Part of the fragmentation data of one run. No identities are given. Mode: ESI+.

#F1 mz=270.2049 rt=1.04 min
98.0815 13
110.0829 6
113.1302 8
138.1461 9
141.1206 8
166.1411 10
183.1647 50
184.1692 4
211.1589 100
212.1632 12
270.2039 8

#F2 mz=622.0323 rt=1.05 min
267.9506 2
269.9531 2
331.9666 4
351.9656 3
393.9743 5
413.9800 2
415.9764 3
455.9889 3
475.9958 5
477.9901 7
540.0098 17
541.0059 2
558.0209 5
622.0304 100

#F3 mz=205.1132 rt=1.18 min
91.0763 10
115.0756 49
116.0806 8
117.0805 28
118.0858 100
130.0843 28
132.1007 21
142.0834 28
143.0903 56
144.0968 25
146.0785 52
159.1085 13
170.0755 20
188.0841 8

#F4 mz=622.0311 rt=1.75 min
269.9479 3
287.9530 2
289.9564 2
331.9606 3
351.9701 3
393.9779 4
413.9767 3
415.9728 3
455.9912 3
475.9932 5
477.9881 6
540.0068 17
558.0138 5
622.0288 100

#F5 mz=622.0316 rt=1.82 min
269.9517 2
289.9542 2
331.9618 3
351.9691 2
393.9773 5
413.9798 3
415.9756 2
455.9917 3
475.9919 6
477.9899 8
540.0088 18
541.0033 2
558.0197 5
622.0287 100

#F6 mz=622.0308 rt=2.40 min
189.1015 2
290.9372 2
329.9726 2
331.9632 3
393.9757 5
413.9835 3
415.9775 2
455.9945 4
475.9969 5
477.9901 8
540.0080 17
541.0073 2
558.0141 6
622.0308 100

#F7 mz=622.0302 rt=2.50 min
171.0927 2
242.1255 2
287.9571 2
289.9518 3
331.9620 3
393.9788 4
413.9893 3
415.9779 3
455.9904 3
475.9961 4
477.9912 7
540.0096 16
558.0208 6
622.0295 100

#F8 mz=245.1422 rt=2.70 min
98.0830 10
103.0761 10
120.1013 77
121.1051 4
137.0902 4
148.0934 5
153.0847 23
154.0913 100
155.0951 9
170.1093 5
172.1291 22
200.1200 4
217.1490 9
245.1390 8

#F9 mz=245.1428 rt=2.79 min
98.0818 10
103.0770 13
120.1021 53
121.1073 9
126.0973 6
137.0909 9
153.0824 26
154.0918 100
155.0957 10
172.1288 15
217.1505 8

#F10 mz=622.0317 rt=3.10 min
274.9436 3
289.9582 3
290.9359 2
311.9571 3
331.9593 5
393.9786 6
413.9842 3
415.9785 4
455.9946 3
475.9965 6
477.9880 6
540.0104 19
558.0189 6
622.0306 100

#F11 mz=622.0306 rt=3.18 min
289.9567 2
318.1526 2
331.9639 4
351.9697 3
393.9773 5
413.9828 3
415.9768 3
455.9914 5
475.9945 5
477.9892 7
540.0084 19
541.0065 2
558.0205 5
622.0308 100

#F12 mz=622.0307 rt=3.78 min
267.9559 2
274.9392 2
287.9555 3
289.9474 2
331.9602 4
393.9756 5
413.9816 4
415.9768 2
455.9909 3
475.9928 5
477.9914 6
540.0046 19
558.0137 5
622.0298 100

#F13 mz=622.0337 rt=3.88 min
267.9511 2
289.9543 3
318.1832 2
331.9596 6
351.9656 2
393.9751 5
413.9801 5
415.9736 4
455.9917 4
475.9967 3
477.9895 6
540.0076 18
558.0200 4
622.0300 100

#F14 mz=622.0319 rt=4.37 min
245.9494 2
269.9477 3
274.9409 2
289.9595 2
331.9614 4
393.9770 5
415.9802 3
455.9886 5
475.9966 5
477.9891 7
540.0071 18
541.0079 3
558.0180 6
622.0292 100

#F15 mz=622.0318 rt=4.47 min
289.9518 2
290.9353 2
311.9550 2
331.9596 3
393.9762 4
413.9799 5
415.9749 3
455.9922 3
475.9942 4
477.9921 5
540.0079 20
541.0078 3
558.0178 4
622.0297 100

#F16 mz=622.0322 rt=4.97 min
267.9491 2
289.9520 3
331.9640 3
351.9716 3
393.9751 6
413.9804 4
415.9755 3
455.9881 5
475.9901 4
477.9914 7
540.0059 24
541.0089 3
558.0187 6
622.0299 100

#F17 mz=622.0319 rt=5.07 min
269.9494 3
289.9507 3
331.9653 3
351.9649 3
353.9637 2
393.9771 4
413.9816 3
455.9880 5
475.9942 5
477.9939 6
540.0082 16
541.0076 2
558.0203 5
622.0302 100

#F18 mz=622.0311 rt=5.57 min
289.9514 2
290.9348 2
331.9612 2
351.9690 3
393.9776 4
413.9813 3
415.9727 3
455.9970 4
475.9958 5
477.9915 7
540.0076 19
541.0103 3
558.0190 7
622.0291 100

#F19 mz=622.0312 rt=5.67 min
287.9610 2
289.9552 3
309.9623 2
331.9631 3
393.9756 6
413.9882 2
415.9774 3
455.9932 4
475.9964 4
477.9903 6
540.0067 19
541.0034 4
558.0120 6
622.0307 100

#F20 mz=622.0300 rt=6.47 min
331.9651 4
393.9769 6
415.9750 4
477.9903 7
540.0089 16
541.0074 4
558.0184 7
622.0308 100

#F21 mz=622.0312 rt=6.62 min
245.9491 2
290.9369 2
331.9636 4
351.9669 4
393.9758 6
413.9834 3
415.9788 3
455.9916 4
475.9986 5
477.9917 6
540.0078 17
541.0095 4
558.0186 6
622.0298 100

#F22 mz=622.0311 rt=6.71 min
269.9495 3
287.9596 3
289.9531 2
331.9624 2
351.9682 3
393.9727 7
413.9773 4
415.9788 3
455.9904 3
475.9975 4
477.9888 7
540.0090 18
558.0260 7
622.0286 100

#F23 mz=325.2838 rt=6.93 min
152.0792 12
165.0873 16
167.1017 88
168.1040 21
177.0864 28
178.0936 39
179.1000 21
195.0950 100
196.0988 15
205.0857 21
223.0880 94
224.0918 25
233.0698 13
251.0847 15

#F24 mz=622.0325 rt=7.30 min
247.9510 2
289.9515 3
331.9622 3
393.9750 7
415.9800 3
455.9887 4
457.9888 2
475.9971 4
477.9880 8
540.0085 16
541.0048 2
558.0179 4
622.0284 100

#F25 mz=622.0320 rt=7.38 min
289.9547 5
329.9704 2
331.9655 3
353.9670 2
393.9747 5
413.9861 2
415.9781 4
455.9913 5
475.9953 3
477.9921 4
540.0087 19
541.0059 2
558.0140 6
622.0309 100

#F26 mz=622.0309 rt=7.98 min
287.9575 3
329.9672 3
331.9622 4
351.9684 2
393.9738 4
413.9777 5
414.9707 2
415.9720 3
455.9896 4
475.9983 7
477.9946 8
540.0078 18
558.0187 6
622.0306 100

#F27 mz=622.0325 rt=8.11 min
291.9478 2
311.9578 3
331.9651 3
351.9641 2
353.9581 2
393.9757 5
413.9825 3
415.9752 2
455.9930 4
475.9944 4
477.9908 10
540.0086 22
558.0209 5
622.0298 100

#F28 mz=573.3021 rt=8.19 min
139.1050 10
267.1435 8
333.1011 6
573.2989 100

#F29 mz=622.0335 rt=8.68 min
289.9545 2
331.9610 6
393.9802 4
413.9845 4
415.9760 5
455.9917 3
475.9955 4
477.9970 8
540.0049 25
541.0145 3
558.0150 6
622.0295 100

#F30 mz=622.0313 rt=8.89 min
269.9494 2
289.9559 3
331.9616 3
351.9689 3
393.9744 5
413.9812 4
415.9781 2
455.9928 3
475.9953 4
477.9903 7
540.0085 19
541.0093 3
558.0186 6
622.0305 100

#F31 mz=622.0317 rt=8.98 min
269.9463 3
289.9512 3
309.9553 2
331.9632 2
393.9767 5
413.9865 4
415.9751 3
455.9945 3
457.9869 2
475.9975 6
477.9884 7
540.0082 16
558.0179 6
622.0294 100

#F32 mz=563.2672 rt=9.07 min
504.2557 14
505.2675 5
563.2640 100

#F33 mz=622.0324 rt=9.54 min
269.9501 2
289.9508 4
291.9435 3
331.9629 3
393.9773 6
413.9757 3
455.9891 5
475.9971 5
477.9907 7
540.0070 20
558.0176 7
622.0294 100

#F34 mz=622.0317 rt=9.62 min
269.9446 4
274.9417 3
289.9537 3
331.9612 5
393.9714 6
413.9782 4
455.9943 4
475.9971 5
477.9878 9
540.0053 23
558.0159 5
622.0306 100

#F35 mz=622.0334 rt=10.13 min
329.9627 3
393.9741 6
455.9911 4
475.9944 7
477.9899 9
540.0082 17
558.0150 8
619.1013 5
620.1011 5
622.0297 100

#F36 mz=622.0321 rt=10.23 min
289.9566 3
331.9594 4
351.9671 4
393.9758 8
413.9821 4
415.9773 3
455.9927 4
475.9985 4
477.9874 7
540.0016 20
540.9969 3
558.0134 7
622.0280 100

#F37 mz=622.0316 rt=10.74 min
287.9530 3
289.9551 3
331.9565 3
351.9703 3
393.9750 6
413.9834 3
415.9789 5
455.9948 4
475.9973 4
477.9914 8
540.0032 17
558.0170 7
622.0291 100

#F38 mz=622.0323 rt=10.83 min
289.9535 3
331.9644 3
393.9792 4
413.9767 4
455.9903 3
476.0004 5
477.9925 9
540.0054 20
541.0134 3
558.0195 7
622.0298 100

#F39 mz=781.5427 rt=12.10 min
218.0730 4
257.0881 7
272.1154 7
383.1875 11
384.1903 7
395.1849 6
409.2019 100
410.2035 27
477.2650 14
491.2791 12
763.5244 21
764.5204 8
779.5141 5
781.5336 14

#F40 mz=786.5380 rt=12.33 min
123.1125 12
124.1072 100
125.1053 7
439.2098 8
495.2685 22
496.2700 9
551.3294 27
552.3334 8
607.3914 20
608.3967 10
663.4550 8

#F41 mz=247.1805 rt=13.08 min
107.0830 10
124.1075 100
125.1093 12
148.1057 30
165.1307 8

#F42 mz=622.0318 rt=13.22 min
289.9552 3
331.9609 6
351.9686 4
393.9701 6
413.9838 4
415.9737 4
455.9901 6
475.9953 5
477.9877 7
540.0025 19
558.0140 6
622.0291 100

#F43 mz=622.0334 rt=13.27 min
269.9477 3
289.9546 3
331.9606 4
393.9771 5
413.9781 4
415.9765 4
455.9915 5
476.0013 3
477.9889 9
478.9823 3
540.0046 20
541.0112 3
558.0168 7
622.0272 100

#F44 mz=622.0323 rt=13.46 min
289.9529 2
329.9637 2
331.9621 3
333.9554 2
351.9649 3
393.9759 5
413.9828 3
415.9761 3
455.9921 4
475.9984 4
477.9901 5
540.0070 19
558.0182 5
622.0291 100

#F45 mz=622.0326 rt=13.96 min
269.9502 2
289.9556 2
290.9460 2
331.9646 3
352.9554 2
393.9768 5
413.9840 2
415.9811 3
455.9962 3
475.9979 4
477.9953 7
540.0121 19
558.0228 5
622.0351 100

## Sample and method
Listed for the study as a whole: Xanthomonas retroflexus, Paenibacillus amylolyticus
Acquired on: microTOF LC
Medium: 50% tryptic soy agar
Extract: pooled methanol, butanol and ethyl acetate
Time: 48 h
Data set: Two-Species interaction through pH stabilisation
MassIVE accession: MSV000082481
